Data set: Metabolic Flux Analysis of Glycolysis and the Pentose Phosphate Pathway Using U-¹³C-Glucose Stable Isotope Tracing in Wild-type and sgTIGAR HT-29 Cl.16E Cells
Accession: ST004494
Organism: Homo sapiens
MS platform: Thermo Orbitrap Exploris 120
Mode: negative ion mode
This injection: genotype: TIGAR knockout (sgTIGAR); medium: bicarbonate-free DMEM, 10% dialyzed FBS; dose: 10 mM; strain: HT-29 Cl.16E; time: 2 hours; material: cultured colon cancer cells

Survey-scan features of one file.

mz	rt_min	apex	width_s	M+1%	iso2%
317.1289	4.79	3.9e5	3	-	-
71.0138	4.79	2.7e5	1	-	-
107.0454	4.80	1.7e6	2	-	-
105.0387	4.80	1.0e6	3	-	-
469.0292	4.80	5.0e5	15	18	-
284.0987	4.80	4.5e5	3	17	-
170.0572	4.80	3.6e5	3	-	-
97.0295	4.80	2.8e5	2	-	-
222.0620	4.80	1.9e5	2	-	-
195.0510	4.80	1.6e6	2	11	-
201.0711	4.80	1.2e6	2	6	4
359.1195	4.80	9.7e5	2	17	-
117.0194	4.80	8.8e5	2	-	-
159.0299	4.80	7.7e5	2	-	-
367.1053	4.80	6.4e5	3	12	-
99.0088	4.80	6.2e5	2	-	-
101.0244	4.80	4.6e5	2	-	-
137.0357	4.80	2.9e5	2	-	-
193.0353	4.80	2.5e5	2	-	-
129.0194	4.80	2.3e5	3	-	-
672.9707	4.80	2.1e5	13	-	-
165.0405	4.80	1.5e6	2	-	-
387.0261	4.80	9.3e5	20	14	-
177.0405	4.80	9.1e5	2	6	19
125.0245	4.80	5.9e5	2	-	-
85.0295	4.80	5.8e5	3	-	-
203.0866	4.80	4.4e5	3	-	-
574.9936	4.80	4.0e5	14	29	-
290.0882	4.80	2.4e5	2	28	-
103.0037	4.80	2.0e5	2	-	-
305.0231	4.81	1.2e6	20	11	-
410.9873	4.81	4.8e5	19	-	-
656.9968	4.81	4.4e5	13	24	-
551.0324	4.81	4.2e5	14	-	-
345.0155	4.81	2.8e5	19	15	-
427.0187	4.81	2.7e5	13	-	-
203.0230	4.81	2.4e5	2	-	-
124.0074	4.81	2.0e5	3	-	-
633.0354	4.81	3.0e5	14	19	-
738.9999	4.81	2.9e5	4	-	-
509.0218	4.81	2.5e5	13	-	-
201.0255	4.82	1.3e6	7	-	-
223.0200	4.82	7.4e5	8	7	-
168.9894	4.82	4.1e5	4	-	-
278.9814	4.83	4.1e5	2	-	-
130.0874	4.83	3.5e5	5	-	-
328.9843	4.83	2.1e5	19	-	-
261.0286	4.83	2.1e5	3	-	-
492.9905	4.83	2.8e5	19	-	-
134.8947	4.84	3.2e5	1	-	-
117.9287	4.84	2.0e5	16	-	-
116.9286	4.85	1.6e6	11	-	-
195.9058	4.85	2.3e5	16	-	-
194.9058	4.85	1.3e6	16	-	-
130.0874	4.86	3.3e5	4	-	-
116.0717	4.86	2.5e5	39	-	-
134.0473	4.87	2.4e5	7	-	-
142.0203	4.87	3.8e5	1	-	-
116.9725	4.88	3.7e5	8	-	-
195.0510	4.88	2.8e5	1	-	-
168.9894	4.89	3.7e5	2	-	-
223.0200	4.90	6.3e5	14	-	-
195.0510	4.90	3.0e5	2	-	-
179.0561	4.91	7.1e5	5	-	-
417.5713	4.91	3.5e5	4	30	-
78.9591	4.92	2.7e5	4	-	-
168.9894	4.93	3.5e5	2	-	-
116.9725	4.93	3.4e5	2	-	-
74.0248	4.94	3.3e5	13	-	-
143.9915	4.94	7.6e5	17	-	-
142.0203	4.95	3.2e5	7	-	-
116.9725	4.96	3.5e5	2	-	-
168.9894	4.96	3.6e5	3	-	-
195.0510	4.98	3.8e5	3	-	-
78.9591	4.98	3.4e5	3	-	-
131.0350	4.99	2.5e5	2	-	-
314.0624	5.00	6.2e5	3	-	-
168.9893	5.00	3.7e5	2	-	-
168.0247	5.00	2.0e6	2	3	5
374.0834	5.00	8.4e5	2	5	4
286.0602	5.00	7.0e5	2	11	5
195.0510	5.00	4.4e5	2	-	-
377.0579	5.00	3.5e5	2	-	-
456.0865	5.00	3.1e5	3	-	-
166.0179	5.00	2.7e5	2	17	-
291.0770	5.00	2.5e5	2	-	-
560.0716	5.00	2.0e5	3	-	-
478.0684	5.01	2.2e5	3	-	-
116.9725	5.02	2.8e5	1	-	-
378.0976	5.02	2.2e5	3	18	15
116.9725	5.04	3.5e5	2	-	-
168.9893	5.04	3.5e5	1	-	-
134.8947	5.04	4.2e5	7	-	-
447.0344	5.04	2.1e5	20	-	-
116.9286	5.05	1.2e6	6	-	-
543.9654	5.06	2.3e5	27	-	-
142.0203	5.06	2.8e5	1	-	-
116.9725	5.08	3.2e5	2	-	-
78.9591	5.08	3.9e5	5	-	-
103.0037	5.10	8.3e5	3	6	-
152.9958	5.10	6.4e5	1	-	-
167.0461	5.10	2.0e5	1	-	-
114.0561	5.11	7.1e5	2	-	-
185.0568	5.11	6.8e5	2	16	-
168.9894	5.11	4.3e5	15	-	-
158.0459	5.11	3.7e5	2	-	-
271.4728	5.11	2.8e5	23	36	-
187.0635	5.11	2.6e5	2	23	-
442.0171	5.11	2.4e5	27	-	-
779.0988	5.11	2.1e5	4	-	-
167.0462	5.11	2.0e5	1	-	-
189.0791	5.11	4.3e5	2	-	-
300.0295	5.11	3.7e5	3	27	-
697.0957	5.11	3.6e5	3	-	-
130.0874	5.11	3.5e5	13	-	-
236.0306	5.11	3.1e5	3	-	-
272.0072	5.11	2.7e5	4	-	-
555.0715	5.11	2.2e5	3	27	-
152.9959	5.12	1.6e6	2	3	-
688.1242	5.12	1.5e6	2	18	6
78.9590	5.12	1.2e6	3	-	-
533.0894	5.12	9.8e5	2	16	5
313.1349	5.12	8.5e5	2	8	-
615.0925	5.12	7.0e5	3	16	-
382.1215	5.12	5.7e5	2	-	-
528.1907	5.12	4.1e5	2	-	-
215.0457	5.12	3.6e5	2	-	-
881.1985	5.12	2.6e5	2	28	-
536.0640	5.12	2.1e5	3	-	-
313.9739	5.12	7.5e5	2	-	-
925.1620	5.12	7.0e5	2	25	6
770.1273	5.12	6.7e5	2	18	-
378.0547	5.12	5.6e5	4	13	-
666.1427	5.12	4.5e5	2	23	-
903.1812	5.12	4.3e5	2	25	-
467.0603	5.12	3.9e5	2	-	-
429.1043	5.12	3.8e5	2	14	-
272.1083	5.12	3.4e5	2	-	-
435.1732	5.12	3.2e5	2	16	-
556.1647	5.12	3.1e5	3	17	-
527.0001	5.12	3.0e5	23	30	11
473.0683	5.12	2.8e5	3	16	-
148.0526	5.12	2.3e5	2	-	-
759.2440	5.12	1.8e6	2	32	9
195.0510	5.12	6.9e5	5	-	-
201.0711	5.12	5.8e5	4	9	-
203.0867	5.12	4.8e5	2	-	-
852.1304	5.12	2.8e5	2	28	-
463.9864	5.12	2.3e5	27	-	-
568.2051	5.13	1.3e6	3	6	-
202.0788	5.13	8.6e5	3	14	-
521.9834	5.13	7.6e5	28	-	-
112.0517	5.13	4.6e5	22	-	-
400.0367	5.13	3.1e5	4	-	-
134.0473	5.13	2.4e5	11	17	-
688.2069	5.13	2.3e5	2	-	-
607.1839	5.13	7.3e5	2	22	7
460.0578	5.13	4.6e5	4	14	-
542.0608	5.13	3.9e5	4	14	-
203.0231	5.13	2.8e5	20	-	-
89.0244	5.14	3.9e5	9	-	-
443.1406	5.14	1.8e5	3	-	-
74.0247	5.14	2.9e5	1	-	-
624.0642	5.14	2.1e5	5	22	-
416.1448	5.15	8.2e5	3	-	-
194.9058	5.17	1.3e6	2	-	-
102.0561	5.17	2.6e5	7	-	-
116.9286	5.17	1.0e6	4	-	-
469.0291	5.17	3.3e5	5	11	-
116.9725	5.17	3.2e5	3	-	-
203.0231	5.17	2.9e5	11	8	-
223.0200	5.17	4.5e5	6	9	-
492.9905	5.17	1.8e5	5	-	-
134.8947	5.18	4.6e5	7	-	-
387.0261	5.18	5.5e5	5	-	-
447.0344	5.18	2.2e5	6	-	-
574.9936	5.19	2.5e5	5	-	-
283.0286	5.19	1.9e5	6	-	-
410.9873	5.19	3.1e5	5	-	-
74.0248	5.19	2.2e5	4	-	-
656.9968	5.19	1.9e5	4	19	-
305.0231	5.20	6.6e5	6	-	-
551.0324	5.20	2.3e5	5	-	-
195.9058	5.20	2.1e5	11	-	-
345.0155	5.20	2.1e5	5	-	-
143.9915	5.21	7.3e5	5	-	-
116.9725	5.21	3.3e5	2	-	-
119.9470	5.22	1.8e5	6	-	-
154.0622	5.23	1.1e6	3	-	-
596.0498	5.23	2.6e5	5	25	-
216.9812	5.23	1.9e5	3	-	-
351.0725	5.23	6.1e5	3	28	9
346.0557	5.24	1.5e6	3	16	2
432.0435	5.24	9.2e5	4	15	6
133.0143	5.24	4.6e5	2	-	-
350.0404	5.24	1.6e6	4	11	14
701.0882	5.24	4.5e5	3	32	-
344.0323	5.24	3.6e5	3	14	15
74.0247	5.24	2.4e5	2	-	-
723.0701	5.24	2.3e5	3	-	-
